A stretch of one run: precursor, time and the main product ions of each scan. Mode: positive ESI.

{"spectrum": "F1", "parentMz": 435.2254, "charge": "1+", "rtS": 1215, "Mz": [305.0746, 323.0941, 361.1268, 379.1282, 379.7315, 417.2373], "RelativeIntensity": [4.5, 18.6, 24.5, 100.0, 4.1, 14.5]}

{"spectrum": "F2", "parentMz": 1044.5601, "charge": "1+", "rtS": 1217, "Mz": [289.1981, 453.8120, 494.2663, 495.2828, 532.3329, 777.4859, 778.4080, 779.4785, 857.6344, 859.3693, 868.7216, 966.0106, 971.6459, 988.6265, 1000.7730, 1009.6220, 1026.4515, 1027.5059], "RelativeIntensity": [24.6, 11.9, 37.5, 24.6, 11.3, 21.6, 39.5, 99.1, 12.7, 38.1, 12.7, 21.7, 19.6, 19.0, 24.7, 40.7, 100.0, 57.7]}

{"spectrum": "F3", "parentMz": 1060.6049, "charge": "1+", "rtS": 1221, "Mz": [251.2346, 265.2557, 327.2189, 493.4457, 535.4098, 549.4307, 777.4938, 779.4713, 819.4755, 820.1500, 833.4826, 875.5458, 999.3715, 1025.6077, 1042.3285, 1043.5509], "RelativeIntensity": [3.9, 6.0, 2.2, 4.3, 21.4, 28.0, 5.7, 2.9, 90.2, 3.3, 100.0, 2.3, 2.1, 5.6, 4.3, 22.6]}

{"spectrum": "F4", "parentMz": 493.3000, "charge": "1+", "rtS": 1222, "Mz": [184.0323, 324.1775, 325.1566, 380.1398, 381.1881, 419.2330, 436.2391, 437.2231, 475.3292, 476.3210], "RelativeIntensity": [13.7, 3.3, 4.1, 3.4, 5.1, 4.3, 27.5, 100.0, 6.8, 6.3]}

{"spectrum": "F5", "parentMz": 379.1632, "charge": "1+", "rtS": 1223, "Mz": [137.0266, 165.0908, 251.0543, 253.0791, 267.1358, 287.1485, 305.1070, 309.0560, 319.1314, 323.0939, 333.2137, 343.1771, 347.2699, 351.2949, 361.1552, 362.2032], "RelativeIntensity": [2.3, 3.0, 7.5, 2.9, 6.3, 2.1, 8.8, 19.0, 5.9, 100.0, 4.7, 7.8, 4.4, 3.1, 49.5, 2.4]}

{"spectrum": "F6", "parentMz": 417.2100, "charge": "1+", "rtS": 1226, "Mz": [119.0332, 120.0430, 121.0335, 129.0067, 157.0551, 164.9818, 288.3451, 297.1034, 305.1513, 315.1954, 329.1334, 335.2234, 347.1782, 361.1621, 389.2207, 398.4505, 399.2531, 400.2737], "RelativeIntensity": [29.4, 22.3, 9.1, 33.3, 11.7, 10.3, 9.2, 11.7, 8.5, 13.3, 16.0, 17.8, 14.5, 100.0, 54.6, 8.0, 77.9, 9.4]}

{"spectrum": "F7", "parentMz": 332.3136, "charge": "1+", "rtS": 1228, "Mz": [91.0536, 118.0853, 122.0802, 240.2667, 270.2769, 284.2924, 314.3031], "RelativeIntensity": [28.6, 10.0, 60.5, 52.0, 3.2, 100.0, 11.8]}

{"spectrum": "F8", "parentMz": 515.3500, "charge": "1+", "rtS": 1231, "Mz": [315.1017, 385.1934, 386.1917, 441.2890, 442.2911, 444.3743, 445.3350, 459.2480, 497.4261, 498.3127, 515.3431], "RelativeIntensity": [2.7, 2.1, 3.9, 32.2, 100.0, 4.1, 2.1, 6.1, 9.3, 11.8, 6.0]}

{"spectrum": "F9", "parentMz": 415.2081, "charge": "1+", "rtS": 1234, "Mz": [91.0610, 119.0650, 126.9747, 133.0438, 247.0704, 277.0797, 279.1217, 295.0896, 327.0912, 359.1400, 397.3164], "RelativeIntensity": [2.9, 100.0, 7.5, 5.9, 3.1, 8.1, 3.3, 26.7, 2.2, 3.1, 14.2]}

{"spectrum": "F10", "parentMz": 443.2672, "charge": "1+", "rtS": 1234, "Mz": [270.2749, 288.2377, 289.2179, 316.2620, 331.1295, 359.2393, 368.1926, 369.2503, 373.2820, 383.2483, 386.2184, 387.1806, 388.1848, 407.2775, 415.2155, 424.3450, 425.2855, 426.2488], "RelativeIntensity": [3.2, 9.5, 2.6, 2.3, 3.3, 2.1, 3.5, 6.3, 2.6, 2.2, 4.8, 100.0, 11.4, 2.6, 2.7, 4.6, 29.7, 3.3]}

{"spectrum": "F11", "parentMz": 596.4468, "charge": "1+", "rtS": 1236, "Mz": [140.9619, 237.0761, 281.1036, 286.2011, 293.1526, 304.2228, 337.1636, 338.1620, 414.2356, 455.3966, 578.3661, 579.3260], "RelativeIntensity": [3.6, 5.4, 20.2, 2.0, 2.8, 2.8, 100.0, 8.2, 25.4, 2.4, 9.3, 4.1]}

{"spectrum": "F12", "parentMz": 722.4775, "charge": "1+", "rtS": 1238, "Mz": [177.0120, 184.0688, 221.0502, 291.2471, 309.1834, 335.2799, 359.3547, 364.3099, 537.4792, 579.3275, 581.5915, 661.4340, 662.4621, 663.4662, 686.4828, 687.4766, 704.4561, 705.4778], "RelativeIntensity": [100.0, 3.1, 2.6, 8.3, 3.0, 4.2, 3.3, 6.2, 3.8, 2.5, 3.1, 3.0, 22.7, 4.4, 5.1, 5.9, 14.6, 93.6]}

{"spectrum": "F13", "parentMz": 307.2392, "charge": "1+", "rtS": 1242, "Mz": [145.0797, 195.0925, 201.1411, 251.0677, 251.7318, 289.1974, 290.2629], "RelativeIntensity": [15.3, 13.4, 46.8, 100.0, 3.3, 9.1, 3.3]}

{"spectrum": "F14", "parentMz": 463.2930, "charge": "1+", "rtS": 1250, "Mz": [333.1537, 351.1595, 389.2073, 389.9150, 407.2451, 445.2878], "RelativeIntensity": [3.0, 4.2, 60.5, 3.0, 100.0, 56.2]}

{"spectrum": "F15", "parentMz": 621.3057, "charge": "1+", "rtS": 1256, "Mz": [415.1632, 565.2805, 566.2474, 566.8686, 603.4968], "RelativeIntensity": [2.6, 100.0, 25.3, 2.2, 2.7]}

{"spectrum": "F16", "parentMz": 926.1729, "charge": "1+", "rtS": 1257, "Mz": [339.9744, 524.1601, 552.1600, 570.1360, 665.5291, 666.5430, 909.1093], "RelativeIntensity": [7.9, 2.9, 100.0, 10.2, 3.8, 2.5, 10.2]}

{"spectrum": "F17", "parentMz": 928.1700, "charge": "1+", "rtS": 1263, "Mz": [93.9927, 95.9425, 97.9529, 129.8488, 149.1310, 150.1351, 167.1414, 177.1246, 230.9366, 250.0609, 340.0021, 341.0062, 341.9983, 445.2759, 584.5463, 612.6293, 883.5559], "RelativeIntensity": [4.5, 4.2, 4.7, 4.4, 19.3, 6.1, 13.6, 5.1, 4.1, 5.9, 100.0, 20.8, 42.9, 4.5, 5.0, 5.1, 4.6]}

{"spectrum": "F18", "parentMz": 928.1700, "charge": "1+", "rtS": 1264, "Mz": [339.9750, 341.9943, 524.1577, 526.2634, 552.1510, 553.1443, 554.1534, 570.2306, 571.2076, 572.1771, 911.1103], "RelativeIntensity": [7.4, 5.4, 2.1, 2.1, 67.7, 25.8, 100.0, 6.7, 3.2, 9.7, 22.8]}

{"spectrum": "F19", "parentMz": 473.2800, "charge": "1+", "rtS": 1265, "Mz": [151.0750, 163.0952, 311.1203, 323.1210, 389.2082, 389.8412, 399.2038, 417.2264, 455.2723], "RelativeIntensity": [2.0, 2.7, 26.3, 5.6, 100.0, 4.7, 7.4, 23.3, 23.6]}

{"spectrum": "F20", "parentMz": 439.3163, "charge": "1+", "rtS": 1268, "Mz": [233.1216, 284.2509, 285.3390, 327.1791, 353.3128, 355.2436, 364.2789, 365.2083, 383.2392, 384.2184, 395.2798, 397.2520, 401.3104, 403.2875, 411.2809, 420.2916, 421.2896, 422.3725], "RelativeIntensity": [71.7, 7.1, 9.3, 11.9, 18.8, 4.0, 3.8, 55.9, 100.0, 4.7, 3.7, 4.0, 5.8, 12.1, 6.4, 23.7, 64.9, 9.2]}

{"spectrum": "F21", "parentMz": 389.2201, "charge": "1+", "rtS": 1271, "Mz": [129.0652, 245.0691, 270.3358, 298.2953, 299.2931, 314.2601, 315.2069, 319.1496, 329.2783, 332.2953, 333.1990, 334.2043, 343.3220, 353.2752, 361.3054, 370.4052, 371.2799, 372.2284], "RelativeIntensity": [26.4, 5.4, 9.6, 28.6, 9.4, 5.5, 41.0, 6.3, 5.4, 59.6, 100.0, 5.4, 11.2, 8.0, 7.2, 14.2, 58.9, 8.0]}

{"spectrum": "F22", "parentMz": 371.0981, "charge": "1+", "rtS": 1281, "Mz": [91.0567, 149.0437, 257.1146, 266.9962, 268.9761, 281.0483, 285.0072, 299.0588, 313.1774, 315.1129, 315.1565, 339.0347, 343.2588, 355.0668, 371.0954], "RelativeIntensity": [12.8, 2.3, 2.6, 4.2, 7.4, 4.4, 100.0, 6.0, 14.4, 3.3, 46.0, 2.2, 2.4, 20.9, 2.0]}

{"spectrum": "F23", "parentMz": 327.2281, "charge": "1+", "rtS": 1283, "Mz": [135.0313, 197.1586, 215.0590, 229.1277, 239.1624, 245.1150, 250.9577, 253.1134, 267.2561, 271.1394, 281.1702, 285.1784, 291.2197, 298.2770, 299.2409, 308.2829, 309.2404, 310.2557], "RelativeIntensity": [8.8, 8.4, 26.7, 5.7, 5.2, 9.0, 20.2, 12.7, 8.4, 88.3, 10.9, 13.7, 6.4, 19.6, 19.7, 19.4, 100.0, 15.6]}

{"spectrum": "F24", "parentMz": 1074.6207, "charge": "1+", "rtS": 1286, "Mz": [325.1484, 549.2869, 550.4039, 793.4868, 833.5254, 916.0689, 927.3560, 939.2710, 953.6785, 955.6180, 974.3883, 983.5611, 1011.7331, 1012.9154, 1030.0841, 1039.0437, 1056.4514, 1057.5254], "RelativeIntensity": [3.5, 27.7, 5.8, 3.2, 100.0, 3.1, 3.6, 5.4, 4.6, 3.1, 3.6, 3.3, 7.4, 3.2, 4.0, 3.3, 12.1, 30.1]}

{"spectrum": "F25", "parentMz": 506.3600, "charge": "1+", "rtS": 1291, "Mz": [95.0849, 97.1006, 109.1004, 124.9989, 163.0143, 181.0246, 184.0720, 267.2662, 311.2921, 447.2836, 506.3564], "RelativeIntensity": [0.9, 0.6, 0.7, 5.9, 10.1, 4.0, 2.7, 0.7, 1.6, 25.0, 100.0]}

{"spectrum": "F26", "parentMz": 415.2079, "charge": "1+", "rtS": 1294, "Mz": [91.0589, 119.0626, 126.9672, 133.0151, 247.0932, 270.2540, 277.0870, 279.0748, 295.0890, 298.2811, 359.2044, 397.2665], "RelativeIntensity": [3.0, 100.0, 6.6, 4.8, 3.1, 4.7, 8.1, 3.8, 28.3, 2.7, 2.5, 7.4]}

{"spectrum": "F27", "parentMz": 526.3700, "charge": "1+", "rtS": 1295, "Mz": [104.1062, 105.1095, 184.0719, 185.0755, 186.0764, 211.0947, 270.2768, 271.2803, 507.3598, 508.3610], "RelativeIntensity": [47.4, 13.6, 100.0, 32.4, 14.2, 6.8, 8.6, 9.1, 5.2, 6.6]}

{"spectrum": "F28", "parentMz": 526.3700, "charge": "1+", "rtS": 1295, "Mz": [184.0538, 185.0432, 271.2617, 507.4121, 508.3770], "RelativeIntensity": [21.4, 7.1, 2.3, 100.0, 36.8]}

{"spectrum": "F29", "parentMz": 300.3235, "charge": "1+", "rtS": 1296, "Mz": [244.1456, 272.3360, 282.2376, 282.8393], "RelativeIntensity": [33.3, 2.9, 100.0, 6.0]}

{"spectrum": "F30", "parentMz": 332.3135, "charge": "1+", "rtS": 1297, "Mz": [91.0535, 118.0854, 122.0802, 240.2665, 284.2924, 314.3031, 332.3110], "RelativeIntensity": [1.5, 1.6, 14.1, 3.4, 12.9, 2.0, 100.0]}

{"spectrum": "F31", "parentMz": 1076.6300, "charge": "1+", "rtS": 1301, "Mz": [265.2377, 266.1987, 549.5364, 550.3527, 551.3708, 795.5087, 833.4345, 834.5095, 835.5521, 929.5788, 1013.6067, 1058.6682, 1059.7175], "RelativeIntensity": [3.3, 5.4, 10.2, 27.3, 11.1, 2.5, 8.6, 51.3, 100.0, 2.5, 2.3, 8.5, 8.6]}

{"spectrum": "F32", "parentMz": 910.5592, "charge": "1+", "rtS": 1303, "Mz": [283.0663, 287.0222, 509.1718, 599.4012, 628.5620, 649.6292, 650.5468, 668.6714, 707.5213, 725.4160, 763.5228, 781.3806, 819.5645, 836.7484, 837.4974, 875.5219, 892.5686, 893.5650], "RelativeIntensity": [20.2, 5.2, 37.9, 5.8, 4.5, 18.4, 95.0, 5.0, 5.0, 45.8, 26.3, 100.0, 35.3, 8.5, 58.1, 29.4, 17.7, 10.1]}

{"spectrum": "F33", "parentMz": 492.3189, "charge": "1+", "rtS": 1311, "Mz": [126.0210, 264.2661, 270.2784, 324.1083, 345.2365, 346.2380, 361.1555, 362.1572, 364.2556, 379.1639, 380.1674, 391.2772, 392.2809, 418.2148, 427.3233, 436.2285, 445.3245, 446.3277], "RelativeIntensity": [47.4, 17.1, 10.8, 8.6, 42.0, 23.7, 10.5, 14.0, 7.8, 18.2, 41.3, 54.2, 60.4, 11.2, 12.9, 53.8, 81.7, 100.0]}

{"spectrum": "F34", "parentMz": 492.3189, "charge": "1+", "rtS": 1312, "Mz": [380.2010, 391.2876, 392.2627, 418.2482, 419.1877, 435.2287, 436.2333, 445.3231, 446.3237, 456.3615, 457.3049, 473.3739, 474.3734, 475.3210, 483.4862], "RelativeIntensity": [2.5, 7.8, 3.5, 7.1, 7.4, 9.7, 53.8, 20.1, 14.1, 3.4, 3.1, 4.0, 25.8, 100.0, 6.2]}

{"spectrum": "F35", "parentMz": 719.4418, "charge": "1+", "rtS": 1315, "Mz": [176.1181, 184.0718, 219.1723, 232.1801, 237.1100, 267.1204, 312.1055, 322.1744, 323.1830, 340.1850, 368.1671, 414.1628, 432.1740, 470.2262, 488.2365, 526.2880, 544.2983, 600.3596], "RelativeIntensity": [48.6, 28.1, 25.4, 10.2, 6.5, 10.4, 7.3, 6.0, 7.6, 33.9, 10.3, 5.6, 31.0, 19.7, 100.0, 14.4, 29.1, 4.9]}

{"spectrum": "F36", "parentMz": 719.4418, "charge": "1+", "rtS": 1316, "Mz": [267.0717, 366.2939, 368.1340, 478.1001, 488.2407, 516.2180, 534.2011, 544.2984, 572.2844, 590.1301, 600.3586, 638.5266, 656.4137, 689.2751], "RelativeIntensity": [2.1, 2.9, 3.0, 5.1, 19.3, 11.6, 18.4, 100.0, 2.9, 5.5, 19.5, 2.7, 9.8, 2.5]}

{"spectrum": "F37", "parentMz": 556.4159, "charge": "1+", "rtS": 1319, "Mz": [169.0542, 197.0341, 241.0696, 270.2362, 297.1435, 304.2201, 374.1736, 415.2669, 538.3677, 539.3950], "RelativeIntensity": [2.8, 4.6, 4.6, 17.8, 100.0, 3.0, 10.8, 4.1, 5.4, 5.8]}

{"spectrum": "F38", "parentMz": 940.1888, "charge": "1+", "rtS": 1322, "Mz": [339.9937, 538.2202, 566.1693, 584.1618, 923.1147], "RelativeIntensity": [7.6, 2.5, 100.0, 12.4, 10.3]}

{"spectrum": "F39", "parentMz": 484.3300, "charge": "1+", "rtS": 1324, "Mz": [97.0997, 104.1061, 137.0950, 151.0741, 169.0844, 197.0944, 197.1152, 213.1113, 270.2771, 284.2891, 288.2871, 298.3079, 312.3188, 316.3183, 332.3128, 341.3019, 342.3052, 343.3083], "RelativeIntensity": [3.1, 4.9, 4.4, 8.9, 9.5, 32.7, 5.3, 3.9, 25.7, 3.9, 7.9, 24.7, 4.0, 16.7, 11.0, 27.6, 19.2, 100.0]}

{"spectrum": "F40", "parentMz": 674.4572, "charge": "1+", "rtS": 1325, "Mz": [141.8616, 165.0534, 184.0717, 215.0866, 216.0899, 221.1168, 251.1259, 267.1205, 307.1877, 323.1826, 415.1709, 433.1808, 479.1880, 527.2946, 534.8141, 596.9269, 597.9269, 657.8991], "RelativeIntensity": [3.2, 8.5, 100.0, 15.1, 6.1, 5.9, 25.4, 34.2, 21.3, 20.9, 17.6, 11.4, 3.2, 3.7, 3.2, 11.7, 3.9, 11.0]}

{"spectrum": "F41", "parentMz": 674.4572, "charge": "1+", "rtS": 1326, "Mz": [183.9716, 433.1524, 489.1957, 527.3951, 545.2119, 583.3568, 601.2717, 639.4268, 644.7348, 656.2812, 657.3577], "RelativeIntensity": [3.9, 4.3, 32.5, 2.7, 100.0, 3.1, 23.3, 3.6, 2.9, 15.3, 14.1]}

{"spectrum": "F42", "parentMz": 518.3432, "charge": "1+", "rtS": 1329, "Mz": [104.1066, 222.8314, 239.7464, 262.2509, 280.2630, 295.0912, 304.8385, 336.1850, 346.7104, 362.3523, 378.4634, 395.0887, 433.1908, 459.2422, 461.2570], "RelativeIntensity": [22.7, 11.5, 11.3, 100.0, 21.7, 10.5, 13.5, 10.5, 11.1, 12.1, 9.7, 11.7, 10.6, 25.1, 13.1]}

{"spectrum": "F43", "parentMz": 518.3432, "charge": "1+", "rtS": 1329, "Mz": [262.2215, 389.0962, 399.3451, 443.2835, 444.3882, 445.2734, 458.0846, 459.3173, 461.3080, 462.2480, 472.2645, 473.3611, 482.4377, 483.3667, 499.4357, 500.4438, 501.3266, 510.0044], "RelativeIntensity": [59.2, 12.5, 5.3, 6.5, 7.5, 24.4, 5.9, 23.7, 15.1, 41.0, 22.9, 6.3, 9.1, 23.7, 9.4, 100.0, 46.9, 6.0]}

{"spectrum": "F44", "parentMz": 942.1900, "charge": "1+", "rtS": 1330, "Mz": [340.0125, 340.9998, 341.9924, 540.1985, 566.1355, 567.1324, 568.1286, 584.2334, 585.2054, 586.1282, 681.6395, 682.4700, 923.9217, 925.0626], "RelativeIntensity": [7.2, 2.0, 4.9, 3.0, 69.9, 30.5, 100.0, 8.7, 2.3, 10.7, 2.3, 2.2, 2.2, 18.9]}

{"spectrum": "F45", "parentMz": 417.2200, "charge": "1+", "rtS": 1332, "Mz": [119.0571, 120.0334, 121.0508, 129.0382, 129.9564, 297.1080, 305.0363, 311.1283, 323.1463, 343.1541, 347.1561, 361.1668, 375.1788, 389.2264, 399.2565], "RelativeIntensity": [2.9, 2.1, 3.1, 24.2, 2.6, 7.4, 3.5, 7.9, 3.9, 2.0, 7.0, 100.0, 5.5, 80.4, 22.5]}

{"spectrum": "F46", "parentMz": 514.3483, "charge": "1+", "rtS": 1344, "Mz": [145.0485, 227.1255, 233.1510, 270.2040, 270.2769, 271.2800, 288.2859, 297.0060, 298.3084, 311.1218, 329.1364, 367.1875, 385.1976, 399.3203, 400.3261, 441.2553, 443.3403, 444.3493], "RelativeIntensity": [5.8, 5.6, 7.4, 12.9, 100.0, 12.6, 14.7, 5.5, 6.0, 9.0, 16.5, 12.3, 22.3, 15.1, 5.8, 10.3, 14.6, 8.3]}

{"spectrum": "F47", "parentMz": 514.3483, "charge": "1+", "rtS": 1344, "Mz": [227.1450, 270.2305, 271.2171, 288.2395, 316.3313, 385.1758, 399.3195, 441.2444, 443.3488, 444.3541, 457.1974, 458.2425, 469.2972, 479.3298, 495.4610, 496.4728, 497.3309, 505.5849], "RelativeIntensity": [3.0, 27.4, 7.1, 8.8, 3.6, 5.7, 8.0, 100.0, 13.5, 6.6, 3.1, 8.5, 3.4, 3.9, 5.5, 18.6, 38.2, 5.2]}

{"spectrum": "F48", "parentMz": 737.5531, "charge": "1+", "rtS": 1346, "Mz": [184.0695, 263.3109, 397.1740, 453.2251, 471.1147, 475.3298, 495.5471, 552.6024, 597.5592, 602.4613, 639.4814, 677.4863, 681.4143, 701.5255, 702.4263, 707.3727, 719.4142, 720.3895], "RelativeIntensity": [14.6, 52.8, 10.3, 16.0, 12.0, 13.6, 15.2, 30.9, 10.1, 8.9, 50.8, 33.2, 12.5, 14.2, 10.6, 25.5, 100.0, 48.1]}

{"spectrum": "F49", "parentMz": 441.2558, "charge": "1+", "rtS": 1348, "Mz": [288.2876, 325.1774, 329.1290, 339.2292, 385.1902, 423.2861, 441.2583], "RelativeIntensity": [2.4, 2.0, 11.3, 3.0, 100.0, 2.4, 13.4]}

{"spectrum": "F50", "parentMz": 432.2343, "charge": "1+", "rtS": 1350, "Mz": [98.9835, 171.1364, 172.1398, 173.1426, 221.1517, 233.1488, 245.1480, 270.2773, 279.1900, 303.2271, 315.2269, 316.2303, 349.2672, 361.2672, 362.2670, 385.3042, 386.3088, 414.0771], "RelativeIntensity": [9.3, 100.0, 70.9, 8.7, 3.1, 8.1, 2.9, 4.8, 9.2, 10.5, 19.3, 14.0, 6.8, 14.9, 2.9, 16.5, 6.2, 4.6]}

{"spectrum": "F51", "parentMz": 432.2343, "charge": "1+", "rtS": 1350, "Mz": [171.0877, 172.0930, 173.0738, 273.1769, 315.2237, 317.2702, 320.9153, 322.8757, 329.3007, 330.2633, 361.3202, 375.2920, 376.2210, 385.2817, 386.3657, 413.3271, 414.2595, 415.2151], "RelativeIntensity": [100.0, 89.0, 12.8, 21.5, 18.8, 10.8, 21.3, 15.1, 12.8, 10.9, 29.5, 11.6, 24.7, 19.9, 13.1, 14.4, 58.3, 90.0]}

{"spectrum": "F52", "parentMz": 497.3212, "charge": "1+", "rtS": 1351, "Mz": [104.1063, 105.1091, 169.0368, 184.0719, 185.0761, 202.2217, 270.2759, 303.1904, 366.3879, 370.1631, 381.2123, 385.1939, 397.2363, 415.3162, 436.3042, 441.2133, 451.2901, 452.0560], "RelativeIntensity": [36.3, 5.5, 3.5, 72.5, 16.5, 3.7, 4.6, 4.8, 4.8, 4.4, 23.8, 6.3, 3.7, 5.0, 4.0, 100.0, 9.9, 4.0]}

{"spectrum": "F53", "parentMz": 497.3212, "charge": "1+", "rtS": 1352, "Mz": [184.0456, 185.0258, 270.3329, 303.1205, 342.3530, 367.2143, 381.2193, 385.2993, 441.2355, 442.2587, 451.2811, 453.4363, 459.2424, 461.2093, 469.3628, 478.4541, 479.3449, 480.3607], "RelativeIntensity": [8.6, 2.8, 4.0, 3.3, 3.6, 6.1, 11.7, 4.4, 100.0, 12.5, 14.6, 2.8, 4.2, 10.4, 2.9, 7.3, 84.1, 15.0]}

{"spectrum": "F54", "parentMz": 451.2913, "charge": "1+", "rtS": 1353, "Mz": [245.1490, 281.1255, 315.2267, 345.2372, 351.2030, 381.2137, 385.3044, 395.2552, 397.3043, 415.3144, 421.2810, 451.2869], "RelativeIntensity": [2.8, 6.2, 29.7, 18.1, 25.8, 14.0, 3.0, 2.4, 5.4, 100.0, 2.6, 28.2]}

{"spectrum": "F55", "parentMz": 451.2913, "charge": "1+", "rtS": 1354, "Mz": [351.1915, 381.2055, 395.2424, 415.3227, 416.3766, 421.2935, 433.2891, 434.3459, 451.2874], "RelativeIntensity": [8.0, 14.2, 3.2, 100.0, 2.3, 2.7, 5.6, 2.6, 13.0]}

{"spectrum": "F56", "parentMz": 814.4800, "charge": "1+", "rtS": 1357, "Mz": [184.0001, 549.3244, 573.3527, 627.5646, 628.6048, 629.5658, 673.4427, 778.4896, 796.5470, 797.5059], "RelativeIntensity": [2.4, 13.1, 2.1, 2.8, 5.7, 100.0, 2.3, 2.1, 13.1, 25.6]}

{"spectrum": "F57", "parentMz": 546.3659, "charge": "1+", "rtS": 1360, "Mz": [177.0246, 249.1307, 278.0097, 316.3819, 403.2195, 459.2705, 487.2941, 490.2383, 510.3919, 511.3945, 518.3948, 527.4423, 528.4227, 529.3738], "RelativeIntensity": [9.5, 12.0, 3.2, 2.3, 3.0, 2.2, 10.7, 3.5, 3.5, 5.3, 2.6, 2.6, 25.7, 100.0]}

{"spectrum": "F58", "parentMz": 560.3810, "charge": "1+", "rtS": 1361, "Mz": [316.3435, 343.2081, 417.1960, 419.3113, 445.3417, 446.3957, 459.2828, 487.3777, 489.5714, 490.3962, 501.3985, 504.3903, 514.3828, 524.4223, 525.3688, 542.3145, 543.3563, 551.6972], "RelativeIntensity": [8.6, 16.7, 12.9, 10.7, 9.8, 8.3, 5.4, 5.4, 10.6, 15.1, 18.6, 10.5, 8.5, 8.1, 6.3, 46.6, 100.0, 7.5]}

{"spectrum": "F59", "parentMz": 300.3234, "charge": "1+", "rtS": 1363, "Mz": [240.2142, 244.1946, 254.2969, 264.2632, 265.2658, 270.2383, 272.2317, 282.2506, 283.1519], "RelativeIntensity": [2.6, 29.4, 4.7, 2.6, 3.8, 34.4, 8.0, 100.0, 5.9]}

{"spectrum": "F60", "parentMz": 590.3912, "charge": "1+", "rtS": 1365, "Mz": [132.0694, 177.0499, 380.2957, 381.3657, 392.3416, 447.2739, 449.4321, 530.4849, 534.2972, 555.4019, 560.3095, 572.4599, 573.4061], "RelativeIntensity": [38.3, 27.7, 2.9, 2.3, 2.8, 4.5, 2.5, 3.2, 3.8, 3.6, 5.5, 13.3, 100.0]}

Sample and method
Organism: Homo sapiens
Instrument: LTQ Orbitrap Velos
Preparation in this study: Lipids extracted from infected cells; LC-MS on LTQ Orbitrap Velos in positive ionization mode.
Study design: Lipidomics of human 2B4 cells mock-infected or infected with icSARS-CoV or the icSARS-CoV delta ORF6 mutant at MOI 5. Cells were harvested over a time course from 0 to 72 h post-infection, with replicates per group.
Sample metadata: strain: 2B4; treatment: mock infection; method: lipidomics, positive ionization, LTQ Orbitrap Velos; dose: MOI 5; time: 24 h post-infection; material: cells
Project: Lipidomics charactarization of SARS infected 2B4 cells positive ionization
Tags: proteomics
MassIVE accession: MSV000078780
